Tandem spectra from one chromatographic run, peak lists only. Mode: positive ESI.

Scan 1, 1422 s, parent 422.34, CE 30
52.35 (I=24)
53.19 (I=25)
65.41 (I=30)
68.14 (I=31)
77.62 (I=28)
84.68 (I=31)
102.25 (I=24)
103.04 (I=27)
107.46 (I=34)
107.54 (I=36)
109.31 (I=26)
115.25 (I=27)
124.49 (I=28)
158.60 (I=26)
223.57 (I=100)
301.49 (I=37)
330.07 (I=29)
404.84 (I=37)

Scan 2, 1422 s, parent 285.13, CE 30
53.99 (I=56)
56.65 (I=62)
58.77 (I=56)
61.05 (I=58)
63.49 (I=71)
66.18 (I=60)
69.77 (I=52)
78.08 (I=60)
87.36 (I=52)
120.82 (I=67)
125.03 (I=58)
140.43 (I=57)
214.53 (I=55)
218.05 (I=58)
223.55 (I=92)
223.56 (I=100)
231.36 (I=65)
256.28 (I=63)

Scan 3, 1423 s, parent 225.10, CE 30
52.26 (I=95)
55.12 (I=82)
57.66 (I=89)
62.50 (I=90)
68.34 (I=100)
68.38 (I=79)
68.77 (I=87)
71.19 (I=100)
74.31 (I=80)
77.53 (I=91)
77.54 (I=92)
77.56 (I=95)
93.23 (I=85)
102.10 (I=89)
105.75 (I=84)
108.20 (I=83)
119.32 (I=82)
203.14 (I=94)

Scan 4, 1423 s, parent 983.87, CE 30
73.95 (I=37)
86.97 (I=33)
88.19 (I=32)
92.87 (I=33)
93.84 (I=36)
118.39 (I=32)
128.65 (I=35)
150.27 (I=32)
157.12 (I=33)
170.65 (I=40)
185.05 (I=41)
301.49 (I=100)
348.55 (I=33)
350.22 (I=38)
598.38 (I=40)
854.23 (I=40)

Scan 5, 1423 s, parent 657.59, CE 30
52.23 (I=19)
58.27 (I=19)
62.20 (I=20)
62.75 (I=21)
65.40 (I=21)
65.48 (I=21)
68.16 (I=21)
68.22 (I=26)
69.91 (I=22)
70.98 (I=21)
71.62 (I=20)
80.84 (I=20)
143.52 (I=24)
172.64 (I=20)
256.59 (I=22)
301.49 (I=100)
410.76 (I=20)
650.09 (I=24)

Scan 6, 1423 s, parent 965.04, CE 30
68.78 (I=28)
75.27 (I=24)
89.18 (I=26)
90.93 (I=24)
92.95 (I=23)
133.36 (I=26)
180.38 (I=25)
301.48 (I=100)
400.22 (I=30)
473.18 (I=27)
527.31 (I=28)
615.91 (I=33)

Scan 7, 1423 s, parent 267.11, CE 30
51.35 (I=26)
58.44 (I=27)
58.70 (I=23)
58.94 (I=24)
61.88 (I=27)
62.92 (I=24)
68.27 (I=36)
71.14 (I=25)
103.14 (I=24)
106.10 (I=29)
163.17 (I=26)
222.66 (I=100)

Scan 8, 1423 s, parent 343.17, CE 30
74.13 (I=25)
77.38 (I=32)
77.51 (I=28)
79.60 (I=27)
84.06 (I=33)
86.57 (I=28)
89.61 (I=28)
107.76 (I=28)
113.44 (I=37)
151.13 (I=35)
163.26 (I=29)
178.24 (I=29)
182.55 (I=26)
223.26 (I=100)
239.36 (I=28)
286.09 (I=24)
301.48 (I=31)
304.07 (I=29)

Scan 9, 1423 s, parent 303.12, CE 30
50.07 (I=23)
56.25 (I=22)
58.62 (I=24)
60.48 (I=25)
63.00 (I=27)
65.47 (I=22)
65.49 (I=23)
68.19 (I=25)
71.74 (I=22)
78.84 (I=20)
81.13 (I=21)
85.37 (I=22)
89.97 (I=20)
97.39 (I=28)
97.54 (I=24)
160.08 (I=22)
222.57 (I=100)
270.72 (I=23)

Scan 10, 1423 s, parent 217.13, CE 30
51.74 (I=75)
60.59 (I=70)
62.82 (I=75)
62.89 (I=84)
62.90 (I=78)
63.09 (I=74)
65.42 (I=98)
65.55 (I=89)
67.57 (I=68)
74.02 (I=83)
97.21 (I=92)
97.91 (I=98)
102.25 (I=75)
131.07 (I=94)
155.99 (I=100)
179.83 (I=69)
182.54 (I=72)
211.64 (I=81)

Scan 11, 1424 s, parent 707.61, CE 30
65.48 (I=23)
74.10 (I=21)
81.21 (I=21)
94.75 (I=22)
101.69 (I=24)
112.67 (I=24)
148.50 (I=23)
182.20 (I=23)
207.20 (I=21)
222.07 (I=100)
222.61 (I=25)
275.10 (I=21)
301.49 (I=40)
448.25 (I=21)
473.94 (I=25)
567.20 (I=23)
603.13 (I=23)
636.34 (I=25)

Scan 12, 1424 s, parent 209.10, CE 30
55.10 (I=77)
62.85 (I=90)
63.98 (I=88)
66.73 (I=77)
67.98 (I=82)
77.30 (I=80)
82.19 (I=76)
93.63 (I=86)
97.98 (I=89)
101.36 (I=87)
113.25 (I=77)
122.01 (I=76)
147.76 (I=82)
159.64 (I=100)
159.89 (I=86)
191.79 (I=88)

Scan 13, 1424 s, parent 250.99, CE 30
54.83 (I=39)
58.62 (I=36)
58.65 (I=35)
60.96 (I=42)
63.44 (I=38)
65.90 (I=44)
68.63 (I=45)
69.80 (I=35)
71.62 (I=40)
73.77 (I=43)
77.94 (I=47)
93.45 (I=41)
103.15 (I=41)
112.93 (I=43)
162.01 (I=44)
221.29 (I=40)
224.26 (I=100)
231.82 (I=39)

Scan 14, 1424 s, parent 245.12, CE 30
54.99 (I=24)
56.24 (I=27)
60.11 (I=21)
60.96 (I=24)
65.44 (I=28)
65.55 (I=27)
68.08 (I=24)
68.27 (I=23)
104.87 (I=23)
108.40 (I=21)
113.25 (I=24)
114.78 (I=26)
123.01 (I=26)
129.97 (I=26)
146.97 (I=23)
164.42 (I=22)
223.22 (I=100)
229.47 (I=25)

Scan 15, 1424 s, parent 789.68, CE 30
58.55 (I=16)
59.54 (I=16)
62.92 (I=17)
62.95 (I=16)
62.98 (I=17)
65.36 (I=17)
65.38 (I=17)
68.23 (I=22)
69.98 (I=18)
81.86 (I=20)
100.98 (I=19)
221.78 (I=100)
301.49 (I=29)
386.38 (I=17)

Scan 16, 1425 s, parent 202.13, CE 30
55.78 (I=78)
58.59 (I=69)
61.02 (I=74)
62.88 (I=75)
68.16 (I=76)
68.24 (I=85)
71.11 (I=100)
77.37 (I=75)
91.89 (I=73)
92.94 (I=72)
106.87 (I=87)
128.35 (I=85)
128.74 (I=73)
135.17 (I=81)
151.60 (I=70)
159.86 (I=77)
176.87 (I=79)
181.98 (I=71)

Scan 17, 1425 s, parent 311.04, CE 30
63.51 (I=43)
63.54 (I=54)
66.11 (I=44)
68.84 (I=59)
71.74 (I=43)
71.74 (I=52)
81.59 (I=43)
85.35 (I=45)
87.33 (I=54)
92.91 (I=43)
99.21 (I=48)
102.10 (I=52)
107.36 (I=43)
223.11 (I=74)
223.12 (I=100)
227.89 (I=48)
231.64 (I=45)
304.93 (I=44)

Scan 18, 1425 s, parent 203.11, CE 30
60.57 (I=65)
62.94 (I=67)
63.00 (I=59)
63.02 (I=62)
65.45 (I=85)
65.51 (I=100)
66.19 (I=60)
67.62 (I=62)
68.18 (I=71)
68.22 (I=79)
74.09 (I=61)
81.13 (I=60)
81.19 (I=59)
92.79 (I=62)
93.16 (I=64)
123.51 (I=62)
138.82 (I=66)
170.86 (I=64)

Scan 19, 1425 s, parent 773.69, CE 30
57.63 (I=30)
62.89 (I=34)
62.89 (I=32)
62.93 (I=30)
65.43 (I=38)
65.43 (I=33)
65.45 (I=35)
68.13 (I=37)
68.15 (I=33)
71.00 (I=42)
77.30 (I=44)
159.57 (I=29)
301.49 (I=100)
345.16 (I=29)
505.98 (I=38)
561.91 (I=31)
590.02 (I=32)
729.80 (I=43)

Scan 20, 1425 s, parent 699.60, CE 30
52.23 (I=43)
62.87 (I=55)
65.35 (I=54)
75.88 (I=45)
77.25 (I=44)
80.72 (I=45)
102.10 (I=53)
121.67 (I=45)
123.61 (I=46)
136.74 (I=45)
180.03 (I=43)
196.34 (I=50)
224.85 (I=100)
224.87 (I=76)
277.51 (I=44)
301.49 (I=47)
452.02 (I=45)
524.03 (I=60)

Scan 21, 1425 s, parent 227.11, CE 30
51.86 (I=33)
60.09 (I=31)
60.99 (I=38)
61.06 (I=38)
63.45 (I=43)
66.05 (I=42)
74.24 (I=31)
76.51 (I=33)
78.04 (I=35)
86.95 (I=36)
91.07 (I=38)
95.32 (I=34)
104.75 (I=41)
169.30 (I=37)
224.85 (I=100)

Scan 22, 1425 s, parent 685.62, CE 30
56.56 (I=26)
60.76 (I=27)
62.95 (I=26)
68.25 (I=29)
68.26 (I=30)
74.18 (I=28)
78.84 (I=26)
84.46 (I=30)
84.69 (I=30)
108.21 (I=27)
109.52 (I=25)
143.27 (I=30)
158.86 (I=27)
222.96 (I=100)
264.91 (I=28)
275.40 (I=27)
337.00 (I=31)
402.61 (I=29)

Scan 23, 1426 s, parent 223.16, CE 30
55.54 (I=78)
55.61 (I=75)
58.19 (I=78)
60.37 (I=73)
60.91 (I=100)
62.78 (I=89)
70.95 (I=95)
74.00 (I=78)
77.26 (I=86)
84.70 (I=91)
86.36 (I=90)
92.67 (I=83)
99.45 (I=79)
113.46 (I=88)
120.82 (I=79)
122.87 (I=75)
144.10 (I=74)
149.38 (I=81)

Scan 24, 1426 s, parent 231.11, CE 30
54.80 (I=44)
61.91 (I=46)
65.40 (I=45)
65.45 (I=59)
68.07 (I=53)
71.01 (I=55)
74.02 (I=48)
77.28 (I=57)
79.39 (I=52)
80.69 (I=47)
89.73 (I=47)
102.11 (I=46)
104.08 (I=52)
107.49 (I=45)
116.49 (I=52)
150.84 (I=46)
164.43 (I=51)
225.65 (I=100)

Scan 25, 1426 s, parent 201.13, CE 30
53.47 (I=65)
54.90 (I=76)
63.48 (I=72)
65.36 (I=69)
65.44 (I=77)
68.19 (I=100)
69.78 (I=73)
70.95 (I=86)
77.42 (I=77)
95.76 (I=82)
142.58 (I=74)
144.09 (I=75)
145.02 (I=72)
192.77 (I=67)

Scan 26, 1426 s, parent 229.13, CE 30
54.85 (I=32)
62.82 (I=40)
65.36 (I=40)
65.38 (I=33)
68.06 (I=42)
84.53 (I=36)
100.73 (I=41)
105.93 (I=35)
121.84 (I=35)
135.06 (I=39)
161.86 (I=35)
165.54 (I=37)
186.08 (I=38)
223.90 (I=34)
225.14 (I=100)

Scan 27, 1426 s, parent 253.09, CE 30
65.53 (I=24)
65.56 (I=22)
68.23 (I=19)
68.24 (I=22)
68.27 (I=25)
68.73 (I=20)
74.17 (I=20)
74.17 (I=21)
77.43 (I=21)
77.46 (I=20)
84.74 (I=24)
90.92 (I=20)
123.09 (I=19)
137.89 (I=20)
168.07 (I=22)
185.59 (I=22)
199.72 (I=20)
222.38 (I=100)

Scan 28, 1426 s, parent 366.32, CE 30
56.53 (I=22)
63.02 (I=21)
66.91 (I=25)
68.25 (I=24)
71.66 (I=23)
74.12 (I=20)
77.27 (I=21)
84.48 (I=21)
97.64 (I=21)
113.91 (I=21)
142.36 (I=22)
163.82 (I=21)
222.59 (I=100)
224.54 (I=23)
227.86 (I=22)
301.48 (I=24)
329.80 (I=20)
359.44 (I=21)

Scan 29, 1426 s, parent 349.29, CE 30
71.04 (I=36)
71.61 (I=35)
74.04 (I=36)
75.30 (I=35)
79.65 (I=35)
103.71 (I=40)
104.34 (I=36)
111.39 (I=36)
120.17 (I=38)
120.99 (I=36)
121.87 (I=35)
122.82 (I=34)
148.78 (I=36)
204.88 (I=41)
224.67 (I=100)
288.03 (I=40)
301.49 (I=50)
313.22 (I=37)

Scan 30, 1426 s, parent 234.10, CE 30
60.10 (I=73)
62.82 (I=97)
62.92 (I=77)
62.92 (I=76)
65.36 (I=73)
71.03 (I=84)
77.25 (I=82)
77.35 (I=75)
79.24 (I=87)
81.38 (I=66)
100.69 (I=66)
102.07 (I=100)
109.27 (I=70)
156.89 (I=75)
162.72 (I=77)
197.07 (I=73)
197.25 (I=76)
211.88 (I=67)

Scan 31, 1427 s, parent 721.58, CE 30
60.96 (I=57)
60.98 (I=50)
63.40 (I=57)
77.53 (I=51)
81.39 (I=49)
92.43 (I=47)
94.94 (I=48)
103.04 (I=77)
173.58 (I=48)
183.26 (I=48)
195.77 (I=57)
228.09 (I=57)
301.48 (I=66)
301.50 (I=100)
385.15 (I=49)
457.26 (I=49)
475.47 (I=54)
635.72 (I=55)

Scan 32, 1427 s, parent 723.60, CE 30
55.79 (I=36)
59.44 (I=35)
68.19 (I=41)
68.27 (I=43)
101.87 (I=38)
103.50 (I=40)
154.26 (I=35)
181.56 (I=48)
199.28 (I=36)
207.34 (I=34)
214.67 (I=36)
224.21 (I=100)
227.08 (I=38)
301.49 (I=40)
426.98 (I=38)
657.12 (I=45)
688.80 (I=35)
697.87 (I=45)

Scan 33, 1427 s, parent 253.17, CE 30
55.76 (I=84)
63.08 (I=81)
66.62 (I=85)
71.21 (I=83)
73.77 (I=96)
74.20 (I=92)
74.21 (I=95)
74.61 (I=90)
75.46 (I=78)
77.52 (I=100)
119.84 (I=93)
159.26 (I=88)
176.18 (I=87)
220.65 (I=95)
242.32 (I=98)

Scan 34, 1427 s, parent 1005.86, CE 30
84.76 (I=22)
90.41 (I=18)
127.84 (I=20)
146.08 (I=20)
149.30 (I=22)
150.54 (I=21)
158.85 (I=20)
162.53 (I=19)
222.22 (I=100)
301.49 (I=25)
307.63 (I=24)
356.00 (I=21)
564.53 (I=22)

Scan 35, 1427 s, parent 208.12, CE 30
58.85 (I=64)
63.56 (I=67)
70.88 (I=69)
81.59 (I=71)
81.65 (I=100)
81.70 (I=85)
147.07 (I=81)
171.05 (I=66)
175.06 (I=67)

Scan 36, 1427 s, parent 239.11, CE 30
53.27 (I=23)
59.63 (I=25)
63.44 (I=27)
65.64 (I=26)
68.19 (I=30)
68.27 (I=29)
71.19 (I=26)
71.23 (I=28)
72.04 (I=26)
74.11 (I=29)
76.27 (I=30)
77.45 (I=24)
131.51 (I=23)
137.59 (I=26)
141.87 (I=27)
144.29 (I=23)
223.83 (I=100)

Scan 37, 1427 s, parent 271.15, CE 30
56.97 (I=26)
63.06 (I=27)
63.81 (I=25)
68.23 (I=28)
68.40 (I=27)
71.32 (I=29)
72.14 (I=30)
74.32 (I=26)
75.92 (I=26)
77.67 (I=25)
80.55 (I=30)
81.26 (I=27)
84.72 (I=26)
96.14 (I=28)
105.86 (I=26)
135.07 (I=27)
174.60 (I=31)
222.72 (I=100)

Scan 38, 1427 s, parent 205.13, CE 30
50.43 (I=74)
50.58 (I=82)
54.08 (I=84)
56.12 (I=90)
63.45 (I=86)
65.15 (I=83)
91.08 (I=92)
97.80 (I=90)
116.57 (I=84)
136.07 (I=100)

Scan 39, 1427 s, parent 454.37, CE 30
63.52 (I=29)
63.55 (I=27)
66.12 (I=21)
66.14 (I=23)
68.81 (I=27)
68.85 (I=25)
71.71 (I=24)
71.81 (I=26)
107.90 (I=22)
161.43 (I=22)
169.44 (I=22)
218.60 (I=23)
221.52 (I=100)
283.91 (I=22)
301.48 (I=27)
369.11 (I=23)
445.39 (I=27)
451.63 (I=24)

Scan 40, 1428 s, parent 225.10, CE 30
50.15 (I=20)
62.10 (I=21)
66.03 (I=22)
68.29 (I=25)
72.12 (I=21)
108.33 (I=22)
134.83 (I=31)
195.59 (I=23)
221.92 (I=100)

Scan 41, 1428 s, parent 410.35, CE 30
50.53 (I=30)
53.58 (I=29)
66.03 (I=36)
77.33 (I=33)
83.30 (I=32)
121.74 (I=38)
154.89 (I=37)
154.99 (I=38)
215.25 (I=36)
221.79 (I=100)
221.81 (I=90)
234.68 (I=36)
301.50 (I=32)
376.51 (I=32)

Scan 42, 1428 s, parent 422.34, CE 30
62.81 (I=62)
63.74 (I=49)
65.00 (I=52)
73.97 (I=53)
73.98 (I=56)
77.34 (I=62)
80.68 (I=52)
81.73 (I=66)
84.49 (I=52)
102.09 (I=52)
139.77 (I=59)
194.72 (I=62)
199.89 (I=51)
225.33 (I=100)
239.69 (I=72)
249.73 (I=61)
293.15 (I=52)
402.34 (I=55)

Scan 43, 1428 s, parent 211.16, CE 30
55.64 (I=80)
58.40 (I=76)
59.57 (I=87)
62.80 (I=84)
68.12 (I=100)
71.00 (I=83)
83.64 (I=99)
102.10 (I=90)
104.02 (I=80)
107.98 (I=87)
159.21 (I=92)
162.51 (I=93)
175.97 (I=89)
183.49 (I=78)
198.61 (I=84)
206.16 (I=88)

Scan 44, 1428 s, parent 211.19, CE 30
55.65 (I=87)
60.34 (I=83)
61.00 (I=91)
61.09 (I=91)
63.37 (I=94)
63.45 (I=99)
63.46 (I=89)
66.06 (I=94)
74.61 (I=83)
74.73 (I=91)
76.57 (I=85)
85.89 (I=84)
100.12 (I=91)
103.17 (I=100)
104.42 (I=85)
106.82 (I=90)
115.90 (I=84)
154.68 (I=91)

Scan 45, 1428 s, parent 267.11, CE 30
56.32 (I=70)
63.11 (I=74)
65.66 (I=77)
67.03 (I=78)
68.27 (I=70)
68.37 (I=100)
68.37 (I=99)
69.73 (I=70)
71.24 (I=78)
72.04 (I=69)
74.26 (I=69)
77.57 (I=73)
81.39 (I=69)
114.01 (I=81)
123.18 (I=75)
137.42 (I=75)
141.41 (I=85)
155.46 (I=72)

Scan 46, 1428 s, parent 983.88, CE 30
71.18 (I=40)
92.51 (I=35)
95.35 (I=33)
102.11 (I=37)
105.42 (I=42)
113.64 (I=33)
207.32 (I=38)
219.08 (I=40)
242.47 (I=35)
301.49 (I=100)
303.84 (I=38)
428.29 (I=40)
487.78 (I=41)
621.38 (I=41)

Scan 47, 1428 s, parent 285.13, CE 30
56.82 (I=76)
61.56 (I=78)
62.82 (I=74)
62.92 (I=85)
62.92 (I=84)
65.40 (I=100)
71.10 (I=78)
76.37 (I=74)
77.28 (I=80)
97.66 (I=86)
102.27 (I=75)
122.07 (I=76)
122.83 (I=76)
142.73 (I=86)
209.64 (I=84)
213.24 (I=83)
233.55 (I=79)
268.15 (I=98)

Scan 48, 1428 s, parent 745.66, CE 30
58.66 (I=30)
61.09 (I=30)
62.82 (I=30)
63.36 (I=30)
80.24 (I=29)
127.45 (I=29)
166.33 (I=31)
254.55 (I=31)
301.47 (I=47)
301.49 (I=100)
303.13 (I=33)
304.64 (I=31)
320.53 (I=35)
350.23 (I=35)
363.46 (I=30)
414.08 (I=30)
448.83 (I=32)
688.19 (I=32)

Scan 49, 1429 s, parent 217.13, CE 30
58.33 (I=60)
65.50 (I=95)
65.53 (I=65)
68.18 (I=80)
68.26 (I=85)
68.27 (I=100)
68.32 (I=65)
71.12 (I=88)
71.17 (I=78)
77.25 (I=82)
88.49 (I=65)
90.19 (I=65)
98.13 (I=66)
146.62 (I=73)
154.46 (I=66)
171.02 (I=73)

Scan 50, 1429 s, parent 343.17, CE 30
62.85 (I=32)
62.98 (I=30)
65.93 (I=27)
66.77 (I=34)
71.06 (I=39)
74.08 (I=30)
77.59 (I=26)
80.86 (I=35)
87.79 (I=32)
91.08 (I=37)
120.78 (I=31)
124.85 (I=33)
190.56 (I=31)
223.25 (I=100)

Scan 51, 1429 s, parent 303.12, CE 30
51.00 (I=27)
51.23 (I=28)
56.15 (I=30)
57.15 (I=28)
60.40 (I=28)
62.08 (I=28)
65.44 (I=31)
65.50 (I=27)
71.05 (I=37)
76.97 (I=29)
78.28 (I=30)
79.72 (I=30)
113.77 (I=34)
128.17 (I=30)
149.17 (I=30)
222.56 (I=70)
222.58 (I=100)
301.49 (I=45)

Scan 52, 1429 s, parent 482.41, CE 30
53.46 (I=16)
53.90 (I=19)
56.85 (I=19)
63.57 (I=17)
83.84 (I=16)
101.44 (I=19)
108.38 (I=18)
129.27 (I=20)
136.54 (I=16)
217.63 (I=17)
221.33 (I=100)
221.34 (I=33)
237.31 (I=18)
259.06 (I=16)
276.15 (I=17)
301.49 (I=34)
384.65 (I=19)
461.95 (I=21)

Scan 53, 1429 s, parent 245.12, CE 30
53.75 (I=48)
62.90 (I=53)
62.92 (I=63)
62.96 (I=55)
62.97 (I=50)
65.34 (I=49)
68.15 (I=100)
71.06 (I=67)
74.12 (I=62)
92.83 (I=51)
97.38 (I=51)
103.76 (I=53)
105.09 (I=56)
109.37 (I=49)
111.05 (I=48)
112.80 (I=49)
150.36 (I=59)
219.66 (I=54)

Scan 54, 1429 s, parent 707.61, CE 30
52.29 (I=35)
55.24 (I=32)
63.94 (I=31)
73.05 (I=33)
74.14 (I=37)
89.05 (I=34)
91.08 (I=32)
100.84 (I=32)
156.23 (I=38)
222.06 (I=73)
222.08 (I=100)
271.39 (I=40)
301.49 (I=48)
353.69 (I=31)
409.66 (I=34)
448.07 (I=33)
511.66 (I=41)
589.21 (I=38)

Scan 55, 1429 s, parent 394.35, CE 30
52.79 (I=59)
58.23 (I=55)
66.37 (I=55)
68.13 (I=62)
68.13 (I=70)
73.55 (I=55)
74.21 (I=59)
78.11 (I=56)
79.01 (I=60)
80.78 (I=69)
84.50 (I=55)
98.41 (I=59)
134.44 (I=57)
140.99 (I=63)
160.58 (I=61)
225.38 (I=100)
225.40 (I=61)
378.92 (I=59)

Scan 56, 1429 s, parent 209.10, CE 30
53.38 (I=83)
58.97 (I=90)
60.50 (I=78)
60.94 (I=85)
62.88 (I=89)
77.97 (I=89)
80.55 (I=89)
87.49 (I=86)
91.07 (I=100)
92.57 (I=99)
108.48 (I=78)
116.29 (I=89)
153.88 (I=92)

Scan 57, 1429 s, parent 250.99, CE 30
51.18 (I=59)
51.61 (I=62)
58.71 (I=61)
61.50 (I=65)
63.44 (I=61)
63.49 (I=60)
69.25 (I=62)
93.90 (I=71)
109.67 (I=59)
134.11 (I=67)
144.15 (I=59)
191.53 (I=70)
224.25 (I=100)
224.26 (I=95)
224.71 (I=65)

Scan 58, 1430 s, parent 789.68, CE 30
65.59 (I=17)
74.12 (I=24)
74.22 (I=20)
95.54 (I=15)
95.71 (I=17)
97.44 (I=17)
111.79 (I=17)
131.52 (I=17)
142.65 (I=15)
169.97 (I=15)
176.55 (I=18)
210.12 (I=17)
219.12 (I=21)
221.78 (I=100)
301.49 (I=31)
529.11 (I=17)
779.52 (I=20)

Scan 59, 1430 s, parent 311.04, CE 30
62.94 (I=48)
65.37 (I=55)
65.44 (I=50)
68.16 (I=72)
70.99 (I=57)
77.27 (I=47)
103.21 (I=46)
104.22 (I=49)
225.61 (I=100)
225.62 (I=72)
235.51 (I=46)
236.23 (I=46)
254.87 (I=49)
257.66 (I=45)
268.36 (I=50)
295.59 (I=50)
298.23 (I=46)
301.50 (I=47)

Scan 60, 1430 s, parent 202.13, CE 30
54.66 (I=86)
65.93 (I=76)
65.95 (I=88)
66.04 (I=96)
68.87 (I=94)
74.64 (I=85)
74.83 (I=92)
76.84 (I=85)
77.70 (I=83)
77.91 (I=77)
77.92 (I=99)
79.19 (I=79)
89.71 (I=82)
103.06 (I=82)
105.01 (I=100)
106.96 (I=88)
124.44 (I=83)
151.39 (I=83)

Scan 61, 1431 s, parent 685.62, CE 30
53.29 (I=49)
62.61 (I=45)
67.82 (I=47)
67.91 (I=43)
70.72 (I=43)
82.98 (I=42)
100.34 (I=40)
102.10 (I=46)
109.07 (I=41)
124.73 (I=43)
158.96 (I=44)
166.76 (I=41)
200.28 (I=42)
225.58 (I=100)
233.30 (I=39)
290.31 (I=40)
386.39 (I=45)
597.29 (I=44)

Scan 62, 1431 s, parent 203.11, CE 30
54.10 (I=74)
60.28 (I=92)
62.63 (I=91)
65.15 (I=73)
67.80 (I=90)
67.85 (I=77)
67.88 (I=100)
73.77 (I=100)
76.89 (I=80)
92.35 (I=83)
111.45 (I=95)
131.83 (I=76)
132.11 (I=83)
132.52 (I=83)
141.15 (I=79)
149.96 (I=76)
162.02 (I=81)
164.51 (I=80)

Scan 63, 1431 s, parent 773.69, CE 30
67.72 (I=38)
73.71 (I=35)
77.04 (I=35)
84.05 (I=38)
84.56 (I=40)
91.07 (I=39)
92.35 (I=34)
92.54 (I=33)
112.83 (I=39)
114.42 (I=37)
123.93 (I=35)
176.75 (I=36)
237.27 (I=39)
301.49 (I=100)
352.27 (I=41)
438.83 (I=34)
535.01 (I=37)
677.50 (I=42)

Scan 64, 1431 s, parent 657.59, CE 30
54.53 (I=24)
60.28 (I=25)
67.92 (I=27)
73.77 (I=28)
77.04 (I=25)
88.31 (I=24)
92.42 (I=26)
102.10 (I=25)
115.27 (I=24)
134.94 (I=24)
136.95 (I=27)
149.71 (I=26)
173.58 (I=25)
263.10 (I=25)
299.13 (I=26)
301.49 (I=100)
470.07 (I=24)
619.95 (I=27)

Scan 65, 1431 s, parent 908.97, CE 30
63.27 (I=48)
65.82 (I=44)
68.54 (I=50)
69.55 (I=37)
77.76 (I=38)
77.77 (I=38)
118.04 (I=38)
120.20 (I=43)
160.50 (I=36)
174.49 (I=38)
183.31 (I=38)
225.58 (I=36)
280.28 (I=40)
301.48 (I=100)
301.50 (I=76)
407.48 (I=47)
574.20 (I=40)
646.67 (I=39)

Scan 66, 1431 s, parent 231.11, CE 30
60.47 (I=46)
62.93 (I=61)
65.48 (I=57)
66.16 (I=44)
66.46 (I=38)
73.76 (I=49)
75.88 (I=50)
77.25 (I=44)
80.31 (I=49)
85.12 (I=48)
101.26 (I=44)
105.27 (I=49)
188.39 (I=49)
208.56 (I=40)
224.82 (I=100)
230.80 (I=41)

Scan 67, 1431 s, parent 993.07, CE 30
77.33 (I=28)
79.18 (I=26)
88.52 (I=32)
89.01 (I=33)
104.92 (I=31)
125.90 (I=32)
129.62 (I=28)
165.90 (I=27)
168.40 (I=31)
173.28 (I=30)
301.49 (I=100)
421.49 (I=30)
537.93 (I=33)
621.45 (I=31)
819.74 (I=38)

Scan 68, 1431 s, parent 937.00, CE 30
68.71 (I=36)
68.76 (I=31)
110.46 (I=36)
129.82 (I=33)
182.45 (I=32)
301.48 (I=100)
301.50 (I=67)
323.92 (I=32)
332.74 (I=35)
348.57 (I=41)
355.82 (I=33)
372.40 (I=31)
378.27 (I=35)
462.01 (I=34)
575.97 (I=33)
589.50 (I=39)
819.51 (I=39)
916.47 (I=42)

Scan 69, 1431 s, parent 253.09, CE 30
63.06 (I=52)
64.17 (I=53)
65.61 (I=49)
71.01 (I=61)
71.25 (I=60)
74.26 (I=63)
77.40 (I=55)
78.44 (I=62)
90.33 (I=59)
109.22 (I=50)
112.50 (I=51)
114.28 (I=52)
115.28 (I=55)
147.32 (I=52)
182.48 (I=54)
205.66 (I=57)
225.65 (I=100)
245.59 (I=52)

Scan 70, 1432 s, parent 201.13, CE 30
55.30 (I=71)
63.08 (I=93)
64.47 (I=71)
65.71 (I=91)
68.32 (I=85)
72.05 (I=100)
79.80 (I=77)
95.93 (I=77)
97.39 (I=76)
101.13 (I=97)
102.10 (I=86)
125.58 (I=79)
144.78 (I=84)
198.40 (I=97)

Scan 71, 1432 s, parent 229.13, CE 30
52.68 (I=32)
61.02 (I=39)
61.05 (I=36)
63.39 (I=34)
63.43 (I=34)
65.35 (I=34)
65.99 (I=42)
66.16 (I=33)
68.72 (I=39)
68.73 (I=39)
71.60 (I=33)
90.28 (I=32)
93.01 (I=34)
102.10 (I=33)
103.14 (I=39)
179.65 (I=34)
195.10 (I=36)
224.80 (I=100)

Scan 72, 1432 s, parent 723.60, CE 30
53.74 (I=16)
56.20 (I=16)
59.26 (I=18)
63.02 (I=18)
65.50 (I=17)
85.30 (I=17)
109.19 (I=23)
115.26 (I=20)
115.86 (I=18)
157.22 (I=17)
165.15 (I=21)
165.45 (I=19)
222.38 (I=100)
266.58 (I=23)
301.48 (I=26)
417.09 (I=22)
502.86 (I=18)
637.35 (I=21)

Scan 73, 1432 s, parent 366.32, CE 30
50.16 (I=35)
57.67 (I=36)
62.91 (I=41)
63.45 (I=35)
65.30 (I=40)
68.20 (I=40)
71.14 (I=42)
74.18 (I=40)
85.81 (I=43)
96.72 (I=38)
97.62 (I=43)
99.41 (I=40)
102.28 (I=38)
135.17 (I=37)
148.74 (I=38)
222.58 (I=80)
222.59 (I=100)
366.61 (I=45)

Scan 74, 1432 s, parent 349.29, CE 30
54.12 (I=33)
61.45 (I=32)
65.40 (I=39)
65.43 (I=31)
65.47 (I=35)
65.50 (I=33)
65.56 (I=35)
69.30 (I=31)
74.86 (I=29)
102.40 (I=31)
107.59 (I=33)
137.36 (I=30)
157.53 (I=38)
191.07 (I=30)
211.70 (I=34)
224.28 (I=100)
226.75 (I=33)
230.56 (I=34)

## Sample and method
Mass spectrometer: Thermo Q Exactive HF-X Orbitrap
Sample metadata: run type: pooled QC; method: reversed phase C30, polarity switching; chromatography: Reversed phase; Thermo Accucore C30 (150 x 2.1 mm, 2.6 µm); sample source: Plasma VLDL Fraction; sec fraction: QC Pool; material: Blood (plasma)
Title: Lipidomics characterization from plasma VLDL fractions isolated from human PNPLA3 wild type and human PNPLA3(I148M) knock in mice.
